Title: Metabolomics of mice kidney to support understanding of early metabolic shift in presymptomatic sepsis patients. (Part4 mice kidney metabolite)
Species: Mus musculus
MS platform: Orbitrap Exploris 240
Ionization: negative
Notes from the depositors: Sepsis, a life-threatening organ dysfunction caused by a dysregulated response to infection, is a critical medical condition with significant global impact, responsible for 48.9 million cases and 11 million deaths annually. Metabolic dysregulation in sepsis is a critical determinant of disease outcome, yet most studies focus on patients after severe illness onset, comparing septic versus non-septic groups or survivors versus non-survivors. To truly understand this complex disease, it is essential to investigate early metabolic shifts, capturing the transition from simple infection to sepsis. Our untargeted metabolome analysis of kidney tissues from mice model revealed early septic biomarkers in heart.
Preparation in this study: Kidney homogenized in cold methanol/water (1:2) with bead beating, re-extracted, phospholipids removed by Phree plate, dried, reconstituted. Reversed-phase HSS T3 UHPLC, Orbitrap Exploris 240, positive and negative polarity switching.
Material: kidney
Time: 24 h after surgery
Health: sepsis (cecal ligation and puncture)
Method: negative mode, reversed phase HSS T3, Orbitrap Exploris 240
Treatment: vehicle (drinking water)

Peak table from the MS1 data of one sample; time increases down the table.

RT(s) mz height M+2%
284 126.881 1.6e5 -
284 155.874 1.5e5 -
284 170.871 1.5e5 -
284 128.878 1.2e5 -
284 161.046 1.0e5 -
285 249.091 3.4e5 -
285 201.088 2.2e5 -
285 382.173 1.8e5 -
285 414.247 7.5e4 -
285 292.167 4.6e5 -
285 552.166 3.6e5 -
285 383.118 2.5e5 -
285 331.060 2.5e5 -
285 516.189 2.3e5 -
285 316.151 2.2e5 -
285 345.128 2.2e5 -
285 321.031 1.7e5 -
285 333.060 1.5e5 48
285 330.052 1.4e5 -
285 320.023 1.3e5 -
285 359.994 1.1e5 -
285 347.104 1.0e5 -
285 314.058 8.3e4 -
285 379.006 8.0e4 -
285 354.004 7.7e4 -
286 373.173 1.4e5 -
287 265.119 1.1e5 -
288 320.065 4.6e5 -
288 301.131 3.6e5 -
288 100.934 3.6e5 -
288 274.141 3.3e5 -
288 129.936 2.6e5 -
288 461.909 1.8e5 -
288 173.926 1.1e5 -
288 463.906 1.0e5 -
288 119.908 7.6e4 -
289 346.162 1.5e5 -
289 317.099 1.3e5 -
289 85.947 8.1e4 -
289 338.184 7.4e4 -
290 286.189 3.1e5 -
290 132.868 2.6e5 -
290 134.865 2.0e5 -
290 180.900 1.4e5 -
290 443.262 1.1e5 -
290 374.157 1.1e5 -
290 157.872 9.6e4 -
290 257.914 8.4e4 -
291 162.839 3.8e5 -
291 164.836 1.3e5 -
291 183.848 1.1e5 -
291 187.861 8.5e4 -
292 357.251 2.7e5 -
292 277.086 1.9e5 -
292 386.204 1.1e5 -
292 385.075 1.1e5 -
292 231.099 1.1e5 -
292 461.227 1.2e5 -
292 195.811 8.7e4 -
293 258.146 1.9e5 -
293 343.198 1.8e5 -
293 304.151 1.4e5 -
293 307.856 1.0e5 -
294 376.066 2.0e5 -
294 315.167 1.8e5 -
294 302.172 1.8e5 -
294 211.918 1.1e5 -
294 332.146 9.2e4 -
294 170.833 7.4e4 -
294 197.808 1.1e5 -
294 144.923 1.0e5 -
295 357.225 1.8e5 -
295 374.157 1.6e5 -
295 162.042 1.3e5 -
295 345.178 9.0e4 -
295 288.156 7.9e4 -
296 351.932 5.3e5 61
296 102.949 3.1e5 -
296 290.063 2.0e5 -
296 119.036 1.7e5 -
296 387.909 1.6e5 -
296 358.047 1.4e5 -
296 389.906 1.3e5 -
296 348.018 1.2e5 -
296 343.036 1.0e5 -
296 274.141 9.7e4 -
296 391.057 9.5e4 -
296 442.290 9.1e4 -
296 444.246 8.9e4 -
296 359.055 8.3e4 -
296 437.168 7.7e4 -
296 369.994 7.6e4 -
297 396.189 1.5e5 -
297 396.026 1.5e5 -
297 302.136 1.5e5 -
297 385.997 1.4e5 -
297 375.969 1.4e5 -
297 357.250 9.7e4 -
297 377.965 7.4e4 -
298 387.189 1.7e5 -
298 219.077 1.2e5 -
298 379.199 1.1e5 -
298 480.222 1.0e5 -
299 329.183 7.8e4 -
300 383.114 2.2e5 -
300 415.231 1.4e5 -
300 382.011 1.2e5 -
301 492.146 5.4e5 -
301 502.173 4.0e5 -
301 300.041 2.3e5 -
301 494.141 2.0e5 -
301 290.013 1.7e5 -
301 301.050 1.4e5 -
301 326.997 1.3e5 -
301 291.021 1.1e5 -
301 414.034 1.0e5 -
301 317.093 1.0e5 -
301 404.006 8.8e4 -
301 289.105 8.4e4 -
301 348.995 8.4e4 -
301 329.983 7.8e4 -
301 334.023 7.6e4 -
301 328.994 7.4e4 -
302 348.018 2.6e5 -
302 358.047 2.1e5 -
302 245.097 2.0e5 -
302 318.167 1.8e5 -
302 288.157 1.5e5 -
302 338.184 1.1e5 -
302 383.995 1.0e5 -
303 411.996 3.0e5 -
303 391.938 2.3e5 -
303 357.226 2.1e5 -
303 385.257 2.0e5 -
303 396.141 1.7e5 -
303 351.144 1.6e5 -
303 393.935 1.4e5 -
303 241.119 1.4e5 -
303 359.055 1.3e5 -
303 373.123 1.1e5 -
303 429.160 9.7e4 -
303 469.205 9.1e4 -
303 457.278 7.9e4 -
303 202.079 5.4e5 -
303 527.211 3.0e5 -
303 413.004 2.8e5 25
303 571.132 2.5e5 -
303 205.035 2.3e5 -
303 431.063 1.6e5 -
303 135.032 1.5e5 -
303 302.136 1.4e5 -
303 589.074 1.3e5 -
303 557.137 1.3e5 -
303 335.061 1.2e5 -
303 366.998 1.1e5 -
303 326.057 9.8e4 -
303 111.009 9.6e4 -
303 408.001 8.3e4 -
303 387.225 8.2e4 -
304 620.209 5.0e5 -
304 145.051 3.6e5 -
304 501.000 1.8e5 -
304 682.071 1.3e5 -
304 191.020 1.2e5 -
304 157.931 9.2e4 -
304 237.092 4.1e5 -
304 459.997 3.9e5 14
304 332.146 2.9e5 -
304 415.231 2.0e5 -
304 484.937 1.9e5 -
304 428.059 1.3e5 -
304 485.944 1.3e5 -
304 345.178 1.2e5 -
304 315.167 1.2e5 -
304 449.967 1.2e5 -
304 386.241 1.1e5 -
304 486.933 1.1e5 -
304 504.994 9.7e4 -
305 386.154 1.9e5 -
305 401.967 1.2e5 -
305 386.139 1.1e5 -
305 343.210 7.9e4 -
307 267.099 3.9e5 -
307 357.251 1.7e5 -
307 372.225 1.5e5 -
307 282.084 4.1e5 -
307 372.189 2.3e5 -
307 311.974 2.2e5 -
307 322.003 2.1e5 -
307 313.971 1.2e5 -
308 330.167 5.3e5 -
308 288.157 4.7e5 -
308 318.131 3.3e5 -
308 329.183 2.9e5 -
308 381.126 2.7e5 -
308 478.129 2.3e5 -
308 332.031 2.2e5 -
308 402.149 1.4e5 -
308 328.994 1.1e5 -
308 244.130 8.1e4 -
